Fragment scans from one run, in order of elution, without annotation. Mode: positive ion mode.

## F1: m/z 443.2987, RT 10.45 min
399.2292 100
443.3040 59
90.9402 51
425.2049 37
341.1854 35
82.9410 32
395.2647 29
159.0760 27
429.2375 23
111.0788 22
441.2818 22

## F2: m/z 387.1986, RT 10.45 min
387.1995 100
385.2586 27
341.1980 6
351.2880 4
252.9872 3
339.3385 2
370.3129 2
318.9958 2
337.2154 2

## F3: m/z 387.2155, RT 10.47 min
385.2568 100
341.1923 52
283.1404 13
366.9969 12
382.9920 12
133.0979 9
274.1988 9
313.1654 8
237.1445 6

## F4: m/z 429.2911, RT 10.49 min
427.3020 100
429.2870 37
120.8546 13
190.8968 9
373.1523 8
247.1291 8
209.1143 7
165.0896 7
119.0824 6
303.2267 5
222.9707 5

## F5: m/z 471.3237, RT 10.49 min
471.3300 100
469.3875 7
468.2679 6
255.2248 6
468.9869 6
355.1749 5
468.4197 4
468.3712 4
259.0749 4
426.2859 4
427.2603 4
227.2002 3
437.0475 3

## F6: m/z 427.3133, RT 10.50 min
167.0441 100
291.2323 75
386.9821 70
411.9208 67
232.1774 62
180.9896 55
190.8920 55
425.2273 52
425.1877 45
90.9743 42

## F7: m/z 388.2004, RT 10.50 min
388.2016 100
283.1639 66
341.1892 63
386.2557 42
284.1570 28
126.0290 26
295.1909 26
340.8541 26
313.1577 24
317.1616 23

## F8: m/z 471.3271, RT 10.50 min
471.3303 100
469.2045 6
303.1598 5
227.1740 4
392.0425 4
405.1703 4
391.7273 4
427.2696 4
469.2867 4
310.9662 3
393.3275 3
251.1132 3

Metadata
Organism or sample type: Homo sapiens
Acquired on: maXis impact HD
Preparation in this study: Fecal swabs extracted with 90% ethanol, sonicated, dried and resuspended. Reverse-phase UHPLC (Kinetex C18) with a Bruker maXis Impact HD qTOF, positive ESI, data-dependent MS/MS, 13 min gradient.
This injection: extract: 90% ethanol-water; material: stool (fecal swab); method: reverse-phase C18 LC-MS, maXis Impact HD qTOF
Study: American Gut Phase 1 - Metabolomics
Repository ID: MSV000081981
